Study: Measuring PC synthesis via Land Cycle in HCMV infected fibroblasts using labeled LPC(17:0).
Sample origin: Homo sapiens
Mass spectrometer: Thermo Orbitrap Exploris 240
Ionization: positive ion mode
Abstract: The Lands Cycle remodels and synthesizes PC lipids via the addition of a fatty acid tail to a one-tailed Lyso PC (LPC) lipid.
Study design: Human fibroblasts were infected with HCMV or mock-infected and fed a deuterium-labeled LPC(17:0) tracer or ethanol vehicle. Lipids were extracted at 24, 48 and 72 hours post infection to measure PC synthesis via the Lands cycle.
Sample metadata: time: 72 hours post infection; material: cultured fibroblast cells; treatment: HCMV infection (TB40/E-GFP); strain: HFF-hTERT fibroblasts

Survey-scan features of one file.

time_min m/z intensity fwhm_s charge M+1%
6.32 799.6398 1.4e5 3 1 53
6.33 876.5584 2.5e5 6 1 50
6.33 881.5143 2.1e5 6 1 63
6.33 599.5032 1.8e5 5 1 48
6.33 504.4259 1.4e5 7 1 30
6.33 859.5326 7.6e4 7 1 83
6.33 871.5323 7.4e4 8 - -
6.33 903.4956 6.1e4 7 1 62
6.35 1090.6668 1.5e5 4 1 51
6.35 544.4572 1.1e5 13 - -
6.35 850.6154 9.0e4 7 1 55
6.35 1072.6563 7.6e4 2 1 68
6.35 1006.6665 6.5e4 4 - -
6.35 1114.6462 6.3e4 3 - -
6.36 771.5138 7.2e5 5 1 53
6.36 1241.7728 4.4e5 4 1 74
6.36 766.5586 4.1e5 4 1 43
6.36 1263.7547 3.6e5 5 1 84
6.36 749.5320 3.4e5 4 1 48
6.36 793.4959 2.6e5 6 1 51
6.36 327.2892 2.4e5 8 1 19
6.36 395.3496 1.7e5 4 - -
6.36 731.5218 1.4e5 5 1 48
6.36 433.3312 1.4e5 15 1 28
6.36 1183.7660 1.1e5 3 1 58
6.36 1258.7990 9.6e4 3 - -
6.36 518.4050 9.2e4 4 - -
6.36 614.5981 9.0e4 4 - -
6.36 1205.7475 7.5e4 4 - -
6.36 777.5488 7.4e4 5 - -
6.36 534.4516 7.1e4 21 - -
6.36 793.6105 7.1e4 21 1 51
6.36 861.4826 6.4e4 5 - -
6.37 721.6448 2.7e5 12 1 45
6.37 492.3895 1.6e5 4 - -
6.37 869.5141 1.6e5 4 1 55
6.37 273.0909 1.2e5 9 - -
6.37 588.5092 7.1e4 12 - -
6.37 1003.7759 6.4e4 3 - -
6.39 563.5032 6.2e5 6 1 42
6.39 845.5138 5.5e5 6 1 52
6.39 840.5585 3.7e5 6 1 50
6.39 823.5323 2.4e5 5 1 50
6.39 697.5250 1.9e5 9 1 49
6.39 867.4956 1.6e5 5 1 68
6.39 864.5585 1.3e5 5 1 54
6.39 568.5347 9.8e4 7 1 48
6.39 804.5745 8.2e4 7 1 53
6.40 885.5479 1.7e5 6 1 71
6.40 809.5296 1.0e5 7 1 51
6.40 881.6624 6.7e4 13 - -
6.42 902.5739 5.5e5 5 1 54
6.42 907.5293 4.2e5 5 1 50
6.42 625.5188 2.6e5 5 1 52
6.42 929.5109 1.4e5 6 1 56
6.42 755.6136 8.9e4 3 - -
6.42 455.3135 6.7e4 14 - -
6.43 1195.7665 9.5e4 3 1 65
6.43 383.3309 6.2e4 6 - -
6.44 792.5742 6.0e5 5 1 40
6.44 492.4258 1.6e5 16 - -
6.44 578.4989 1.5e5 5 1 34
6.44 494.4049 1.1e5 3 - -
6.44 876.6309 1.1e5 9 1 65
6.44 313.2736 9.2e4 7 - -
6.44 642.6294 8.7e4 5 - -
6.44 427.1727 8.5e4 52 - -
6.44 421.3651 8.2e4 4 - -
6.44 397.3676 7.7e4 3 - -
6.44 413.3625 7.2e4 7 - -
6.46 775.5476 3.4e5 5 1 44
6.46 819.5114 2.9e5 5 1 60
6.46 759.5139 1.7e5 4 1 60
6.46 959.7493 1.2e5 3 - -
6.46 750.5638 1.1e5 18 1 55
6.46 437.3601 1.1e5 4 - -
6.46 435.3443 1.1e5 5 - -
6.46 757.5371 1.0e5 7 - -
6.46 887.4984 9.1e4 5 1 60
6.46 781.4961 8.9e4 5 - -
6.46 737.5321 8.0e4 4 - -
6.46 754.5593 6.9e4 3 1 60
6.46 720.5382 6.7e4 3 - -
6.47 866.5741 7.8e5 8 1 58
6.47 893.5112 2.8e5 7 1 64
6.47 594.5504 1.2e5 7 1 49
6.47 871.6053 1.1e5 7 1 63
6.47 845.5279 6.7e4 12 - -
6.47 961.4988 6.6e4 6 - -
6.48 366.3730 5.3e5 7 1 29
6.48 849.5476 4.2e5 8 1 57
6.48 1026.6922 3.7e5 4 1 61
6.48 919.5301 3.2e5 4 1 58
6.48 1243.7882 2.8e5 4 1 63
6.48 568.4569 2.7e5 4 1 37
6.48 1048.6745 2.1e5 3 1 62
6.48 637.5186 2.0e5 5 1 48
6.48 702.5062 1.5e5 12 1 55
6.48 695.5377 9.7e4 12 - -
6.48 683.5377 9.4e4 9 1 46
